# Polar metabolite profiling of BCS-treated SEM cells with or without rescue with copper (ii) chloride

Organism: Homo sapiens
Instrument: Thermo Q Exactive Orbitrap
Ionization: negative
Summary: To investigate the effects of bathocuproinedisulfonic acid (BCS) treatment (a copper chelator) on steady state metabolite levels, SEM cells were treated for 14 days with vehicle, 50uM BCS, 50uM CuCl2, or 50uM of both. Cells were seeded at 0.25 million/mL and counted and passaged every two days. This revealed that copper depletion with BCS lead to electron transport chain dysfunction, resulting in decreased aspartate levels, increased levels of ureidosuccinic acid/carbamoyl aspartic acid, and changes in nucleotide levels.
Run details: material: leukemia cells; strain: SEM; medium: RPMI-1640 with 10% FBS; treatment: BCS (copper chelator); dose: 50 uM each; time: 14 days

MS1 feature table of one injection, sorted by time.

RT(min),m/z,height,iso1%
8.39,201.113,1.9e5,-
8.39,220.983,1.7e5,-
8.39,403.556,1.6e5,-
8.39,273.025,1.5e5,-
8.39,378.036,1.5e5,-
8.39,391.069,1.4e5,-
8.39,350.041,1.2e5,-
8.39,790.942,1.2e5,-
8.39,361.022,1.2e5,-
8.39,103.040,1.1e5,-
8.42,319.067,2.3e5,-
8.42,223.029,2.0e5,-
8.42,376.050,1.6e5,-
8.42,169.000,1.5e5,-
8.42,170.008,1.3e5,-
8.42,353.008,1.0e5,-
8.42,116.035,1.0e5,-
8.44,88.012,1.1e5,-
8.47,343.052,4.3e5,-
8.47,201.041,3.9e5,-
8.47,157.014,3.4e5,-
8.47,341.052,2.6e5,8
8.47,532.996,2.4e5,-
8.47,344.978,2.2e5,-
8.47,317.088,1.6e5,-
8.47,108.996,1.6e5,-
8.47,230.986,1.5e5,-
8.47,183.013,1.4e5,-
8.47,337.022,1.4e5,-
8.47,136.040,1.2e5,-
8.47,141.092,1.1e5,-
8.47,187.061,1.1e5,-
8.47,423.077,1.0e5,-
8.49,593.960,3.8e5,39
8.49,255.015,1.8e5,-
8.49,323.079,1.2e5,-
8.49,165.020,5.9e5,-
8.49,179.020,3.2e5,-
8.49,172.958,3.1e5,-
8.49,215.033,2.8e5,-
8.49,409.079,2.3e5,-
8.49,290.088,1.7e5,-
8.49,183.030,1.6e5,-
8.49,341.036,1.3e5,-
8.49,309.047,1.1e5,-
8.49,165.997,1.1e5,-
8.49,419.085,1.1e5,-
8.49,217.030,9.8e4,-
8.49,139.040,9.7e4,-
8.51,664.120,2.6e5,-
8.52,166.054,9.0e5,-
8.52,217.083,2.6e5,-
8.52,141.980,2.5e5,-
8.52,351.074,2.4e5,-
8.52,321.083,1.8e5,14
8.52,416.947,1.6e5,-
8.52,154.947,1.4e5,-
8.52,198.954,1.2e5,-
8.52,377.073,1.2e5,-
8.52,123.902,1.1e5,-
8.52,135.945,1.1e5,-
8.52,113.061,9.8e4,-
8.54,305.052,3.1e5,-
8.54,171.066,1.9e5,-
8.54,157.051,1.8e5,-
8.54,159.066,1.6e5,-
8.54,163.062,1.4e5,-
8.54,100.986,1.4e5,-
8.54,99.045,1.3e5,-
8.57,308.067,9.9e5,-
8.57,353.054,8.5e5,-
8.57,381.085,7.4e5,9
8.57,411.095,6.8e5,18
8.57,345.068,5.9e5,-
8.57,346.992,4.2e5,15
8.57,338.062,4.1e5,-
8.57,352.057,2.5e5,-
8.57,286.003,2.5e5,-
8.57,113.024,2.4e5,-
8.57,367.069,2.2e5,-
8.57,205.160,2.1e5,-
8.57,380.089,1.8e5,-
8.57,349.039,1.6e5,-
8.57,149.010,1.3e5,-
8.57,146.025,1.3e5,-
8.57,328.015,1.1e5,-
8.57,337.095,1.1e5,-
8.57,92.022,1.0e5,-
8.57,296.476,9.9e4,-
8.59,351.055,1.9e5,-
8.59,269.014,9.9e5,5
8.59,329.073,5.0e5,-
8.59,115.040,4.7e5,-
8.59,227.202,3.7e5,-
8.59,81.046,2.1e5,-
8.59,261.149,1.7e5,-
8.59,373.099,1.6e5,-
8.59,410.100,1.6e5,-
8.59,201.982,1.6e5,-
8.59,185.118,1.5e5,-
8.59,291.160,9.7e4,-
8.61,258.985,2.6e5,-
8.62,308.099,1.5e6,19
8.62,129.092,5.9e5,-
8.62,391.089,4.0e5,-
8.62,239.060,2.2e5,-
8.62,139.023,2.2e5,-
8.62,135.971,1.9e5,-
8.62,242.176,1.9e5,-
8.62,220.147,1.7e5,-
8.62,443.048,1.5e5,-
8.62,233.030,1.5e5,-
8.62,241.145,1.2e5,-
8.62,383.082,1.1e5,-
8.62,343.068,1.1e5,-
8.62,431.031,1.0e5,-
8.62,582.994,9.7e4,-
8.64,369.085,1.6e6,11
8.64,541.099,6.4e5,18
8.64,191.037,5.0e5,-
8.64,138.986,4.3e5,-
8.64,361.056,2.6e5,-
8.64,357.068,2.5e5,-
8.64,211.001,2.2e5,-
8.64,281.249,2.0e5,-
8.64,101.003,1.9e5,-
8.64,474.146,1.9e5,-
8.64,127.040,1.8e5,-
8.64,269.249,1.5e5,-
8.64,496.128,1.4e5,-
8.64,229.986,1.4e5,-
8.66,368.089,4.3e5,-
8.66,549.085,1.2e5,-
8.67,169.087,3.0e5,-
8.67,144.111,2.0e5,-
8.67,227.020,1.9e5,-
8.67,557.075,1.9e5,-
8.69,369.045,8.6e5,18
8.69,543.069,1.1e5,-
8.69,355.034,1.7e6,15
8.69,187.022,1.4e6,-
8.69,451.022,1.2e6,17
8.69,164.015,6.7e5,-
8.69,166.074,6.2e5,-
8.69,193.035,4.9e5,-
8.69,124.023,4.8e5,-
8.69,519.105,4.0e5,35
8.69,84.770,3.6e5,-
8.69,527.104,3.3e5,-
8.69,396.024,3.3e5,-
8.69,185.155,2.8e5,-
8.69,235.171,2.7e5,-
8.69,101.004,2.1e5,-
8.69,262.056,2.1e5,-
8.69,526.107,1.8e5,-
8.69,445.121,1.7e5,-
8.69,407.085,1.6e5,-
8.69,529.996,1.2e5,-
8.71,309.916,1.2e6,-
8.72,118.051,1.1e6,-
8.72,123.061,6.9e5,-
8.72,397.110,4.7e5,28
8.72,376.128,3.9e5,-
8.72,165.262,3.4e5,-
8.72,311.911,2.7e5,-
8.72,81.046,2.3e5,-
8.72,123.009,2.3e5,-
8.72,249.149,2.2e5,-
8.72,535.084,2.0e5,-
8.72,248.034,1.5e5,-
8.72,249.171,1.5e5,-
8.72,236.105,1.4e5,-
8.72,291.161,1.3e5,-
8.72,513.108,1.3e5,-
8.74,593.942,2.4e5,-
8.74,339.007,1.7e5,-
8.74,143.108,1.5e6,-
8.74,338.910,4.4e5,-
8.74,202.996,3.1e5,-
8.74,163.113,2.9e5,-
8.74,338.899,2.1e5,-
8.74,342.128,1.8e5,-
8.74,295.067,1.5e5,-
8.74,431.104,1.1e5,-
8.77,546.957,5.2e5,22
8.77,371.019,4.6e5,-
8.77,268.018,3.0e5,-
8.77,347.062,2.6e5,-
8.77,185.082,2.6e5,-
8.77,303.072,1.6e5,-
8.77,373.099,1.5e5,-
8.77,229.959,1.2e5,-
8.77,367.007,1.1e5,-
8.78,422.143,1.9e6,16
8.79,196.025,7.5e5,-
8.79,357.068,3.4e5,-
8.79,143.071,3.4e5,-
8.79,149.025,3.1e5,-
8.79,165.062,2.0e5,-
8.79,201.113,1.7e5,-
